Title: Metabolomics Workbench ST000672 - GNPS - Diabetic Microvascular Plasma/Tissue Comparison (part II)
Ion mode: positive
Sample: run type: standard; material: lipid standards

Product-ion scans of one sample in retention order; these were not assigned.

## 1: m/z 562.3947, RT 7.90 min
mass:
85.107 88.114 250.165 359.165 359.181 359.207 359.257 413.272 482.416 489.257 501.859 503.101 504.182 545.361 545.376 545.453 562.398
Height:
1 19 1 11 6 1 1 4 8 1 1 2 1 9 12 4 100

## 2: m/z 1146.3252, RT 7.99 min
mass:
221.084 223.064 266.999 281.051 295.103 297.083 341.018 355.070 371.101 415.038 429.089 445.120 503.106 519.139 577.126 651.144 873.199 889.232 1095.256 1111.288 1142.660 1146.324
Height:
1 1 2 5 1 1 6 18 16 1 15 12 6 2 1 1 1 1 1 16 1 100

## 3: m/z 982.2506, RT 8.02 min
mass:
207.031 221.085 223.057 266.998 281.047 281.061 297.082 326.968 341.017 355.072 371.100 429.085 445.122 503.109 519.137 521.105 595.122 919.321 922.386 922.551 979.097 982.253
Height:
1 1 1 2 4 2 3 1 9 19 22 8 12 1 3 1 1 1 1 1 1 100

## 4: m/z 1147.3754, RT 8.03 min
mass:
221.085 266.999 281.052 282.053 297.083 341.017 342.018 355.070 356.070 371.101 372.100 429.088 430.088 445.118 446.120 503.107 504.108 519.137 520.139 890.227 1096.259 1112.287
Height:
6 9 22 7 4 24 9 75 38 67 38 58 40 47 29 16 15 9 7 4 9 100

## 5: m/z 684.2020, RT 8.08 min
mass:
73.049 147.066 207.032 221.085 267.000 281.051 295.104 324.989 341.018 355.070 400.986 429.089 475.007 489.056 682.028 684.203
Height:
1 2 3 5 3 4 1 1 21 13 3 31 1 1 1 100

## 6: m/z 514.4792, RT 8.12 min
mass:
88.113 89.059 100.111 102.127 124.076 132.141 133.085 210.075 222.145 328.200 329.209 413.268 436.857 454.189 454.813 454.880 479.452 496.330 497.310 497.398 497.449 514.477
Height:
100 4 3 3 5 9 5 7 4 16 6 42 5 6 4 4 12 7 15 12 14 93

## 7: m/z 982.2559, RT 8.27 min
mass:
223.063 266.999 281.051 297.083 341.018 355.070 371.101 415.037 429.088 445.120 503.109 519.138 979.114 982.254
Height:
1 2 5 2 6 17 17 1 8 11 2 2 1 100

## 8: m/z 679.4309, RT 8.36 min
mass:
399.119 455.179 511.242 567.305 623.367 679.430
Height:
5 16 100 39 36 85

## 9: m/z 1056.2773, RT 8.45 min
mass:
221.088 223.066 267.001 281.051 297.084 341.019 355.070 371.102 415.035 429.089 445.120 489.094 503.107 519.138 577.128 973.462 996.113 1038.558 1052.928 1056.275
Height:
1 1 2 3 1 5 12 17 1 10 12 1 2 2 1 1 1 1 1 100

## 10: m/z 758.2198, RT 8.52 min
mass:
147.065 207.032 221.085 266.997 281.051 295.104 326.967 341.017 355.070 415.036 429.089 503.106 741.192 758.219
Height:
2 2 3 1 16 1 2 8 5 5 9 12 1 100

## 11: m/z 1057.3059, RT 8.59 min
mass:
223.063 266.999 268.001 281.050 282.049 297.082 341.019 342.018 355.068 356.070 371.100 372.101 429.090 430.089 445.119 446.121 503.106 504.109 519.139 520.139
Height:
4 12 5 22 9 6 25 13 83 43 100 54 39 28 53 42 8 8 11 11

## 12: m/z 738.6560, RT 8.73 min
mass:
83.085 88.112 100.113 178.998 180.002 181.002 348.327 413.270 432.285 433.280 579.514 579.539 580.540 678.520 685.549 685.580 703.574 720.667 721.591 738.660
Height:
1 1 11 1 1 2 1 1 2 4 2 1 22 1 2 2 18 1 5 100
